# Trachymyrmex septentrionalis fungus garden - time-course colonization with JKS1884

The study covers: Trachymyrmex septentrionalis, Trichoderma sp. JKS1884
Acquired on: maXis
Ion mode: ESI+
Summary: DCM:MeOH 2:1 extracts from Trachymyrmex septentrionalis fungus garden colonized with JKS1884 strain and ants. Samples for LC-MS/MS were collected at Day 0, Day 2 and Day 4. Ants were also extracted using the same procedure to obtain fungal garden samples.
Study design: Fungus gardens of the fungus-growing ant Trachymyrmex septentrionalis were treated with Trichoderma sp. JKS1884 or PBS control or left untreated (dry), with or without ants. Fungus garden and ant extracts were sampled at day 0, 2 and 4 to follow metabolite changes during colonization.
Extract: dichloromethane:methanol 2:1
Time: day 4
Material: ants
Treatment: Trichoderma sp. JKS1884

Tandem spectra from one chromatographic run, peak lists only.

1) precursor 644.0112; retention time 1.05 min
[168.009, 5]  [324.168, 6]  [332.229, 6]  [399.971, 7]  [421.910, 6]  [455.978, 9]  [457.855, 5]  [512.804, 6]  [522.961, 5]  [540.025, 6]
[582.009, 9]  [602.025, 43]  [603.025, 17]  [644.010, 100]

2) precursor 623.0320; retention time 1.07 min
[289.944, 7]  [331.953, 13]  [351.959, 10]  [393.970, 24]  [413.976, 14]  [415.972, 15]  [455.986, 20]  [457.982, 7]  [475.993, 24]  [477.989, 38]
[540.006, 100]  [541.008, 12]  [558.016, 34]  [623.031, 95]

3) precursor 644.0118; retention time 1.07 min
[288.930, 5]  [317.928, 6]  [359.201, 6]  [384.775, 6]  [393.977, 5]  [433.983, 5]  [440.928, 6]  [479.981, 5]  [519.001, 6]  [582.009, 10]
[583.027, 5]  [602.030, 37]  [639.976, 11]  [644.007, 100]

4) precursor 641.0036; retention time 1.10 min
[106.994, 4]  [158.015, 4]  [373.986, 5]  [440.860, 4]  [582.011, 5]  [602.021, 100]  [603.021, 9]  [605.024, 5]  [619.956, 3]  [637.977, 4]

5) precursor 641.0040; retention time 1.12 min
[334.953, 5]  [480.763, 5]  [485.823, 5]  [491.782, 5]  [499.993, 5]  [520.012, 7]  [538.014, 10]  [562.013, 7]  [582.020, 14]  [602.026, 100]
[603.030, 22]  [604.787, 5]  [637.969, 5]  [641.002, 27]

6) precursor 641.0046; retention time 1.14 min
[124.004, 4]  [254.879, 4]  [290.934, 4]  [312.017, 4]  [393.963, 4]  [455.992, 4]  [485.959, 4]  [540.003, 14]  [561.999, 5]  [582.009, 8]
[602.018, 100]  [602.987, 7]  [603.040, 8]  [641.010, 9]

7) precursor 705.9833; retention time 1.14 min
[260.966, 6]  [295.899, 8]  [336.974, 6]  [582.008, 7]  [583.022, 6]  [602.027, 47]  [603.015, 11]  [622.024, 13]  [643.923, 8]  [644.013, 100]
[645.011, 18]  [677.968, 9]  [685.986, 10]  [705.982, 45]

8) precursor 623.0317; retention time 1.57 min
[289.942, 6]  [331.953, 12]  [351.959, 9]  [393.970, 20]  [413.976, 16]  [415.972, 14]  [455.986, 19]  [457.981, 7]  [475.994, 23]  [477.989, 37]
[540.005, 100]  [541.006, 11]  [558.016, 34]  [623.032, 89]

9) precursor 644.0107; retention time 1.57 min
[426.053, 6]  [477.998, 7]  [499.993, 7]  [518.010, 9]  [539.994, 12]  [554.978, 5]  [562.026, 7]  [582.022, 7]  [602.021, 65]  [603.020, 11]
[619.971, 7]  [637.971, 12]  [639.966, 7]  [644.007, 100]

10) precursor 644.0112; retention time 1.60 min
[125.990, 6]  [376.987, 6]  [435.972, 6]  [455.976, 9]  [518.013, 8]  [519.001, 10]  [520.018, 9]  [539.997, 9]  [562.000, 12]  [582.043, 9]
[597.959, 6]  [602.027, 97]  [603.040, 11]  [644.014, 100]

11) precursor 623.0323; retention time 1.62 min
[289.943, 7]  [331.953, 10]  [351.959, 8]  [393.968, 24]  [413.974, 15]  [415.971, 14]  [455.986, 19]  [457.982, 7]  [475.992, 24]  [477.987, 37]
[540.004, 100]  [541.006, 12]  [558.016, 33]  [623.031, 88]

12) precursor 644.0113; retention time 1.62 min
[105.079, 6]  [225.956, 6]  [270.000, 6]  [287.942, 6]  [479.998, 7]  [538.004, 9]  [540.016, 9]  [542.000, 6]  [562.998, 7]  [582.012, 9]
[602.027, 67]  [603.032, 19]  [637.968, 7]  [644.016, 100]

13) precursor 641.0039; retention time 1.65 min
[164.930, 6]  [341.064, 6]  [398.036, 5]  [531.197, 7]  [540.007, 7]  [602.029, 100]  [603.034, 13]  [641.007, 16]

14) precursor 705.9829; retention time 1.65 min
[290.938, 5]  [343.007, 6]  [373.962, 7]  [374.941, 5]  [455.995, 6]  [491.930, 7]  [582.022, 6]  [602.019, 53]  [603.024, 7]  [622.041, 7]
[644.013, 100]  [645.020, 15]  [685.970, 16]  [705.987, 55]

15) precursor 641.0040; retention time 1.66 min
[207.965, 5]  [457.973, 5]  [499.999, 8]  [518.006, 8]  [518.912, 5]  [539.993, 10]  [540.030, 5]  [582.053, 8]  [601.687, 6]  [601.960, 8]
[602.024, 100]  [603.031, 27]  [604.033, 14]  [640.998, 9]

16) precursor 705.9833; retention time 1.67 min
[494.964, 6]  [520.001, 7]  [562.022, 10]  [573.948, 9]  [581.843, 6]  [582.026, 12]  [602.027, 51]  [622.036, 9]  [644.010, 100]  [645.018, 29]
[647.026, 6]  [648.152, 6]  [685.977, 9]  [705.984, 69]

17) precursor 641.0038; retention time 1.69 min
[124.000, 5]  [172.079, 8]  [267.941, 6]  [268.986, 6]  [371.160, 5]  [404.991, 5]  [517.997, 10]  [582.009, 9]  [602.022, 100]  [603.027, 13]
[605.190, 5]  [624.066, 8]  [637.969, 5]  [641.006, 10]

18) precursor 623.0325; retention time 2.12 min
[289.942, 7]  [331.954, 11]  [351.960, 9]  [393.970, 22]  [413.975, 15]  [415.972, 15]  [455.987, 21]  [457.981, 6]  [475.993, 23]  [477.989, 40]
[540.006, 100]  [541.008, 11]  [558.016, 32]  [623.033, 93]

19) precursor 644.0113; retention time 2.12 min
[329.036, 7]  [351.958, 10]  [387.016, 8]  [455.992, 15]  [516.831, 8]  [517.994, 12]  [521.985, 9]  [562.015, 14]  [582.009, 10]  [602.022, 100]
[603.027, 10]  [637.966, 7]  [641.999, 7]  [644.016, 97]

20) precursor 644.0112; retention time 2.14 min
[160.905, 25]  [393.962, 8]  [394.967, 10]  [477.980, 7]  [517.999, 8]  [519.029, 7]  [519.983, 9]  [541.995, 7]  [562.016, 8]  [602.026, 48]
[603.025, 23]  [637.974, 12]  [639.977, 10]  [644.011, 100]

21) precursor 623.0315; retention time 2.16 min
[289.944, 7]  [331.953, 13]  [351.959, 8]  [393.970, 22]  [413.976, 15]  [415.972, 14]  [455.987, 21]  [457.982, 6]  [475.992, 23]  [477.988, 39]
[540.006, 100]  [541.008, 11]  [558.016, 34]  [623.033, 97]

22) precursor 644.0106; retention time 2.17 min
[153.006, 6]  [246.985, 8]  [272.931, 9]  [290.020, 6]  [371.959, 5]  [518.002, 13]  [540.008, 6]  [541.011, 6]  [582.015, 14]  [597.985, 5]
[601.963, 6]  [602.019, 74]  [603.044, 10]  [644.010, 100]

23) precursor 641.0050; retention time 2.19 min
[232.062, 4]  [297.986, 5]  [309.963, 5]  [394.968, 5]  [517.936, 4]  [517.997, 5]  [538.006, 7]  [540.022, 9]  [579.193, 7]  [602.023, 100]
[602.987, 8]  [603.033, 7]  [637.973, 6]  [640.999, 22]

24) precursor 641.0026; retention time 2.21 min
[168.011, 4]  [269.941, 4]  [453.775, 4]  [473.998, 5]  [479.977, 8]  [512.840, 5]  [538.026, 5]  [582.029, 5]  [597.969, 5]  [599.919, 4]
[602.023, 100]  [603.027, 18]  [604.023, 13]  [641.008, 22]

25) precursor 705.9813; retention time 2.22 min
[166.017, 6]  [407.091, 5]  [428.853, 7]  [497.873, 5]  [520.004, 6]  [582.015, 10]  [602.021, 59]  [603.009, 8]  [622.027, 17]  [644.010, 100]
[645.012, 14]  [679.977, 5]  [705.984, 46]

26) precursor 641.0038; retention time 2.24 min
[123.087, 5]  [158.970, 5]  [290.000, 5]  [375.872, 5]  [400.941, 5]  [455.983, 8]  [538.003, 11]  [602.023, 100]  [603.022, 25]  [604.012, 6]
[618.974, 5]  [622.028, 6]  [641.009, 14]

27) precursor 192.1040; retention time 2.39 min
[106.071, 5]  [107.078, 6]  [108.086, 12]  [118.967, 2]  [134.063, 15]  [135.067, 2]  [149.087, 10]  [150.094, 30]  [151.101, 4]  [164.070, 2]
[174.097, 3]  [181.076, 10]  [182.080, 5]  [192.103, 100]

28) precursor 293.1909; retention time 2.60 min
[99.048, 5]  [102.098, 28]  [103.104, 4]  [111.086, 4]  [121.105, 4]  [123.121, 26]  [145.051, 24]  [182.065, 4]  [202.108, 100]  [203.103, 5]
[223.042, 4]  [233.035, 4]  [246.151, 4]  [291.154, 4]

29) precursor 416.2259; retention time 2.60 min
[115.038, 5]  [145.052, 11]  [159.069, 15]  [160.070, 6]  [184.100, 6]  [202.105, 33]  [203.116, 14]  [216.125, 100]  [217.127, 18]  [234.901, 7]
[260.148, 6]  [325.851, 6]  [337.090, 6]  [416.220, 10]

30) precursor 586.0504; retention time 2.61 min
[102.095, 36]  [123.127, 18]  [166.153, 14]  [184.167, 16]  [202.111, 73]  [212.044, 12]  [284.190, 31]  [345.230, 13]  [371.977, 11]  [385.273, 26]
[475.997, 18]  [558.018, 100]  [559.013, 23]  [586.050, 67]
